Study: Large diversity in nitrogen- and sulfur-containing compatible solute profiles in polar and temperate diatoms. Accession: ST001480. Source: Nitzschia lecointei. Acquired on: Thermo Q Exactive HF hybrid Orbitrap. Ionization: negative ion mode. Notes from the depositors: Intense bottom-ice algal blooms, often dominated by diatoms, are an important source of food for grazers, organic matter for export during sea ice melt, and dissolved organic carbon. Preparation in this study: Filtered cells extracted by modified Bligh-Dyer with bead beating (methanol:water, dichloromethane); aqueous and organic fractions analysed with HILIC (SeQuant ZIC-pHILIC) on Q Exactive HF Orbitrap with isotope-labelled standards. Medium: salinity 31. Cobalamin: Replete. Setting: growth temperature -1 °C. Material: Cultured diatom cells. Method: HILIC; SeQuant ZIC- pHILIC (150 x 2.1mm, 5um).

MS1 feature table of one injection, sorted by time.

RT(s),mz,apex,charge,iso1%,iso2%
759,134.035,4.8e5,-,-,-
759,81.045,4.6e5,-,-,-
759,175.062,4.2e5,-,-,-
759,186.078,4.2e5,-,-,-
759,138.066,4.1e5,-,-,-
759,111.055,4.0e5,-,-,-
759,95.024,3.8e5,-,-,-
759,65.997,3.5e5,-,-,-
759,107.024,3.1e5,-,-,-
759,124.051,3.1e5,-,-,-
759,147.067,2.8e5,-,-,-
759,99.019,2.4e5,-,-,-
759,173.083,2.3e5,-,-,-
759,177.077,2.2e5,-,-,-
759,161.046,1.8e5,-,-,-
759,375.119,1.8e5,-,-,-
759,146.071,1.7e5,-,-,-
759,355.154,1.4e5,-,-,-
759,113.035,1.4e5,-,-,-
759,415.111,1.4e5,-,-,-
760,105.045,5.2e5,-,-,-
760,118.040,4.7e5,-,-,-
760,133.051,3.6e5,-,-,-
760,90.009,2.9e5,-,-,-
760,190.073,2.0e5,-,-,-
760,141.001,1.7e5,-,-,-
760,187.062,1.7e5,-,-,-
760,198.078,1.7e5,-,-,-
761,200.986,3.9e5,-,-,-
761,96.008,1.7e5,-,-,-
761,114.055,1.3e5,-,-,-
762,375.131,3.2e5,-,-,-
762,471.084,1.1e5,-,-,-
763,214.080,2.5e5,-,-,-
764,61.027,3.0e5,-,-,-
764,156.942,9.3e4,-,-,-
765,96.969,3.4e5,-,-,-
765,74.024,2.5e5,-,-,-
765,80.916,2.4e5,-,-,-
765,389.126,2.1e5,-,-,-
765,123.901,1.7e5,-,-,-
766,80.964,5.9e5,-,-,-
766,260.063,3.4e5,-,-,-
766,242.053,3.0e5,-,-,-
766,143.107,1.5e5,-,-,-
767,243.049,4.1e5,-,-,-
767,60.972,1.6e5,-,-,-
767,87.019,1.1e5,-,-,-
768,117.928,1.1e5,-,-,-
768,101.060,1.1e5,-,-,-
768,91.021,9.8e4,-,-,-
769,339.904,1.3e5,-,-,-
769,129.018,9.8e4,-,-,-
770,227.425,2.1e5,-,-,-
770,134.046,1.9e5,-,-,-
772,60.869,5.5e5,-,-,-
772,61.115,5.1e5,-,-,-
772,61.008,1.8e5,-,-,-
772,75.993,1.4e5,-,-,-
773,146.045,4.7e5,-,-,-
774,111.055,3.2e5,-,-,-
774,74.023,1.8e5,-,-,-
774,111.019,1.1e5,-,-,-
775,437.129,4.9e5,-,-,-
777,451.123,3.3e5,-,-,-
777,76.990,1.6e5,-,-,-
777,60.974,1.4e5,-,-,-
778,145.051,5.7e5,-,-,-
778,163.062,4.0e5,-,-,-
778,437.114,2.1e5,-,-,-
778,241.012,2.0e5,-,-,-
778,533.082,1.5e5,-,-,-
778,137.035,1.1e5,-,-,-
779,61.017,5.3e5,-,-,-
779,120.056,4.8e5,-,-,-
779,565.049,3.4e5,-,-,-
779,159.067,3.2e5,-,-,-
779,175.062,1.7e5,-,-,-
779,146.071,1.7e5,-,-,-
779,149.046,1.7e5,-,-,-
780,171.011,1.6e5,-,-,-
781,121.040,1.5e5,-,-,-
781,117.928,1.2e5,-,-,-
781,154.946,1.2e5,-,-,-
782,61.017,6.4e5,-,-,-
782,60.978,2.1e5,-,-,-
782,206.163,9.4e4,-,-,-
782,112.998,8.8e4,-,-,-
783,179.055,3.5e5,-,-,-
783,227.427,1.4e5,-,-,-
785,157.051,3.4e5,-,-,-
785,302.147,2.3e5,-,-,-
785,665.216,1.2e5,-,-,-
785,115.039,9.7e4,-,-,-
786,168.980,1.7e5,-,-,-
786,176.932,1.3e5,-,-,-
787,513.113,5.7e5,1,24,-
787,149.008,3.4e5,-,-,-
787,114.935,1.9e5,-,-,-
787,273.157,1.2e5,-,-,-
787,238.879,1.1e5,-,-,-
788,191.019,2.1e5,-,-,-
788,426.022,1.6e5,-,-,-
788,60.869,5.3e5,-,-,-
788,61.027,2.7e5,-,-,-
788,339.904,1.1e5,-,-,-
789,60.974,1.4e5,-,-,-
790,92.049,2.3e5,-,-,-
790,323.145,2.0e5,-,-,-
791,87.019,1.4e5,-,-,-
791,351.041,9.7e4,-,-,-
791,146.024,8.8e4,-,-,-
792,497.098,3.9e5,-,-,-
792,97.040,2.0e5,-,-,-
793,399.131,5.7e5,-,-,-
793,61.036,3.0e5,-,-,-
793,115.075,1.2e5,-,-,-
793,323.133,9.6e4,-,-,-
794,80.916,1.3e5,-,-,-
794,157.012,1.2e5,-,-,-
795,142.972,3.7e5,-,-,-
795,74.024,2.0e5,-,-,-
796,259.141,4.3e5,-,-,-
796,61.005,3.1e5,-,-,-
798,136.051,6.6e5,-,-,-
798,121.051,6.4e5,-,-,-
798,142.972,6.2e5,-,-,-
798,92.024,6.0e5,-,-,-
798,122.035,5.5e5,-,-,-
798,134.035,5.5e5,-,-,-
798,163.062,5.1e5,-,-,-
798,148.051,4.9e5,-,-,-
798,120.056,4.6e5,-,-,-
798,123.055,4.5e5,-,-,-
798,95.024,3.9e5,-,-,-
798,159.067,3.8e5,-,-,-
798,108.019,3.5e5,-,-,-
798,110.035,3.4e5,-,-,-
798,147.067,3.4e5,-,-,-
798,186.078,3.0e5,-,-,-
798,162.066,3.0e5,-,-,-
798,138.066,2.9e5,-,-,-
798,121.040,2.8e5,-,-,-
798,175.062,2.7e5,-,-,-
798,90.009,2.7e5,-,-,-
798,124.050,2.7e5,-,-,-
798,189.078,2.6e5,-,-,-
798,99.019,2.6e5,-,-,-
798,144.056,2.2e5,-,-,-
798,177.077,2.0e5,-,-,-
798,133.040,1.8e5,-,-,-
798,173.046,1.7e5,-,-,-
798,114.935,1.6e5,-,-,-
798,111.055,3.3e5,-,-,-
798,138.970,2.7e5,-,-,-
798,97.040,1.6e5,-,-,-
798,154.965,1.3e5,-,-,-
798,114.055,9.2e4,-,-,-
799,97.979,4.1e5,-,-,-
799,139.973,2.5e5,-,-,-
799,143.107,1.2e5,-,-,-
800,61.115,5.7e5,-,-,-
800,60.869,5.1e5,-,-,-
800,238.945,4.3e5,-,-,-
801,141.976,1.1e5,-,-,-
802,336.859,1.5e5,-,-,-
803,367.036,2.0e5,-,-,-
804,259.023,4.4e5,-,-,-
804,196.885,2.5e5,-,-,-
804,137.040,2.4e5,-,-,-
806,373.056,4.2e5,-,-,-
806,152.917,4.2e5,-,-,-
807,254.894,4.0e5,-,-,-
807,60.947,3.8e5,-,-,-
808,595.066,3.0e5,-,-,-
809,97.205,7.0e5,-,-,-
810,198.918,6.9e5,-,-,-
810,131.035,5.2e5,-,-,-
810,96.934,4.5e5,-,-,-
810,213.073,3.7e5,-,-,-
810,60.869,4.6e5,-,-,-
810,82.029,4.3e5,-,-,-
810,197.922,2.7e5,-,-,-
811,198.927,4.7e5,-,-,-
811,178.912,4.6e5,-,-,-
811,232.874,3.5e5,-,-,-
811,505.856,3.5e5,-,-,-
811,214.081,2.8e5,-,-,-
812,82.040,5.4e5,-,-,-
812,60.957,4.2e5,-,-,-
813,81.952,6.8e5,-,-,-
813,227.425,5.9e5,-,-,-
813,194.977,3.6e5,-,-,-
814,61.017,5.1e5,-,-,-
814,97.047,5.1e5,-,-,-
815,314.876,6.8e5,-,-,-
816,96.985,4.0e5,-,-,-
816,61.036,3.3e5,-,-,-
817,236.884,5.0e5,-,-,-
817,218.905,4.6e5,-,-,-
818,132.029,4.9e5,-,-,-
818,60.869,4.8e5,-,-,-
818,60.947,4.2e5,-,-,-
819,61.027,3.1e5,-,-,-
822,118.040,4.3e5,-,-,-
822,90.009,4.0e5,-,-,-
822,61.004,3.5e5,-,-,-
822,255.233,3.3e5,-,-,-
822,137.940,3.0e5,-,-,-
822,60.979,2.8e5,-,-,-
823,152.917,4.2e5,-,-,-
824,136.051,4.8e5,-,-,-
824,120.056,4.3e5,-,-,-
824,130.040,4.2e5,-,-,-
824,134.035,3.5e5,-,-,-
824,131.035,3.2e5,-,-,-
824,275.089,2.0e5,-,-,-
825,107.043,3.1e5,-,-,-
825,95.975,1.6e5,-,-,-
826,196.885,2.7e5,-,-,-
828,61.036,3.1e5,-,-,-
828,71.013,2.0e5,-,-,-
829,220.939,2.8e5,-,-,-
829,65.997,2.4e5,-,-,-
829,339.904,1.4e5,-,-,-
830,68.013,6.4e5,-,-,-
830,65.013,5.6e5,-,-,-
830,82.029,5.4e5,-,-,-
830,92.024,4.8e5,-,-,-
830,148.051,4.3e5,-,-,-
830,171.067,4.0e5,-,-,-
830,105.045,3.9e5,-,-,-
830,123.055,3.7e5,-,-,-
830,122.035,3.7e5,-,-,-
830,175.062,3.0e5,-,-,-
830,434.814,1.9e5,-,-,-
831,259.023,3.4e5,-,-,-
831,141.000,1.5e5,-,-,-
833,336.859,1.8e5,-,-,-
834,73.028,1.3e5,-,-,-
837,165.040,6.9e5,-,-,-
837,110.035,3.5e5,-,-,-
837,61.998,2.7e5,-,-,-
837,133.013,2.5e5,-,-,-
837,96.008,1.9e5,-,-,-
837,115.039,1.6e5,-,-,-
837,91.021,1.4e5,-,-,-
837,238.879,1.3e5,-,-,-
837,89.990,1.2e5,-,-,-
838,237.125,1.2e5,-,-,-
838,310.855,9.4e4,-,-,-
839,136.051,6.8e5,-,-,-
839,92.024,6.5e5,-,-,-
839,148.051,6.4e5,-,-,-
839,105.045,6.2e5,-,-,-
839,120.056,5.6e5,-,-,-
839,163.062,5.5e5,-,-,-
839,118.040,5.1e5,-,-,-
839,150.066,4.8e5,-,-,-
839,111.008,4.6e5,-,-,-
839,122.035,4.4e5,-,-,-
839,171.067,4.2e5,-,-,-
839,133.051,4.2e5,-,-,-
839,124.051,4.0e5,-,-,-
839,159.067,3.9e5,-,-,-
839,147.067,3.4e5,-,-,-
839,189.078,3.0e5,-,-,-
839,149.008,2.8e5,-,-,-
839,137.035,2.0e5,-,-,-
839,116.024,2.0e5,-,-,-
839,108.056,1.8e5,-,-,-
839,61.010,1.8e5,-,-,-
839,97.040,1.4e5,-,-,-
839,84.008,1.4e5,-,-,-
839,110.043,1.3e5,-,-,-
839,100.039,1.1e5,-,-,-
840,130.040,6.1e5,-,-,-
840,134.035,5.8e5,-,-,-
840,157.051,5.3e5,-,-,-
840,90.009,3.8e5,-,-,-
840,162.067,3.3e5,-,-,-
840,121.040,3.0e5,-,-,-
840,144.056,2.9e5,-,-,-
840,198.078,1.8e5,-,-,-
840,119.024,1.8e5,-,-,-
840,216.089,1.6e5,-,-,-
840,63.999,1.5e5,-,-,-
840,78.958,1.4e5,-,-,-
840,195.992,1.3e5,-,-,-
841,209.030,5.6e5,-,-,-
842,611.145,4.3e5,-,-,-
842,143.107,1.3e5,-,-,-
843,212.989,1.5e5,-,-,-
844,95.979,2.0e5,-,-,-
844,305.069,1.8e5,-,-,-
844,228.070,9.6e4,-,-,-
846,337.906,2.7e5,-,-,-
846,123.901,1.5e5,-,-,-
847,60.979,2.4e5,-,-,-
847,312.856,1.8e5,-,-,-
847,101.060,1.1e5,-,-,-
847,115.075,9.5e4,-,-,-
848,136.939,5.0e5,-,-,-
849,163.062,6.1e5,-,-,-
849,66.009,5.5e5,-,-,-
849,81.045,5.2e5,-,-,-
849,123.055,5.0e5,-,-,-
849,157.051,4.9e5,-,-,-
849,107.024,4.9e5,-,-,-
849,124.051,4.2e5,-,-,-
849,86.024,4.2e5,-,-,-
849,65.997,4.1e5,-,-,-
849,108.019,3.6e5,-,-,-
849,111.055,3.6e5,-,-,-
849,60.957,3.2e5,-,-,-
849,177.077,2.6e5,-,-,-
849,97.040,2.6e5,-,-,-
849,146.035,2.2e5,-,-,-
849,172.062,2.1e5,-,-,-
849,202.073,1.7e5,-,-,-
849,96.056,1.5e5,-,-,-
849,238.879,1.3e5,-,-,-
849,108.038,1.1e5,-,-,-
849,123.019,9.8e4,-,-,-
849,135.029,7.9e4,-,-,-
850,189.040,2.6e5,-,-,-
850,223.024,1.3e5,-,-,-
851,143.107,1.1e5,-,-,-
854,75.993,1.4e5,-,-,-
855,100.039,1.0e5,-,-,-
856,60.869,3.8e5,-,-,-
857,61.998,2.6e5,-,-,-
857,238.870,1.7e5,-,-,-
857,111.019,1.7e5,-,-,-
857,137.035,1.4e5,-,-,-
857,134.071,1.2e5,-,-,-
857,166.061,1.2e5,-,-,-
858,175.024,4.6e5,-,-,-
860,97.958,4.6e5,-,-,-
860,98.963,3.8e5,-,-,-
860,209.009,2.9e5,-,-,-
861,61.027,3.0e5,-,-,-
861,61.010,2.3e5,-,-,-
861,60.973,1.8e5,-,-,-
862,240.871,1.9e5,-,-,-
862,112.998,1.0e5,-,-,-
863,91.021,1.2e5,-,-,-
863,61.004,2.2e5,-,-,-
865,117.018,2.0e5,-,-,-
866,165.019,3.3e5,-,-,-
866,114.935,1.4e5,-,-,-
866,88.003,1.1e5,-,-,-
867,818.264,1.3e5,-,-,-
868,163.062,4.4e5,-,-,-
868,63.999,1.6e5,-,-,-
868,165.077,1.3e5,-,-,-
868,192.512,9.4e4,-,-,-
869,134.035,5.7e5,-,-,-
869,122.035,5.3e5,-,-,-
869,162.066,4.4e5,-,-,-
869,186.078,4.4e5,-,-,-
869,90.009,4.4e5,-,-,-
869,147.067,4.2e5,-,-,-
869,189.078,3.8e5,-,-,-
869,172.062,3.0e5,-,-,-
869,144.056,3.0e5,-,-,-
869,146.071,2.9e5,-,-,-
869,133.040,2.6e5,-,-,-
869,216.089,2.1e5,-,-,-
869,173.046,1.9e5,-,-,-
869,183.067,1.9e5,-,-,-
869,202.073,1.9e5,-,-,-
869,146.035,1.7e5,-,-,-
869,201.078,1.5e5,-,-,-
869,156.942,1.4e5,-,-,-
869,242.904,1.2e5,-,-,-
870,171.011,1.8e5,-,-,-
870,78.918,1.3e5,-,-,-
870,96.056,1.1e5,-,-,-
871,386.034,2.6e5,-,-,-
872,187.062,2.2e5,-,-,-
872,115.075,1.2e5,-,-,-
873,227.420,1.8e5,-,-,-
873,223.024,1.1e5,-,-,-
874,137.940,1.6e5,-,-,-
875,84.008,1.3e5,-,-,-
875,115.039,1.0e5,-,-,-
876,96.976,1.2e5,-,-,-
878,61.009,1.8e5,-,-,-
878,143.107,1.5e5,-,-,-
879,61.017,4.3e5,-,-,-
879,89.023,1.1e5,-,-,-
879,115.003,1.1e5,-,-,-
880,171.067,6.7e5,-,-,-
880,159.067,5.8e5,-,-,-
880,123.055,5.4e5,-,-,-
880,404.131,5.1e5,1,21,-
880,107.024,5.0e5,-,-,-
880,175.062,4.3e5,-,-,-
880,160.051,3.4e5,-,-,-
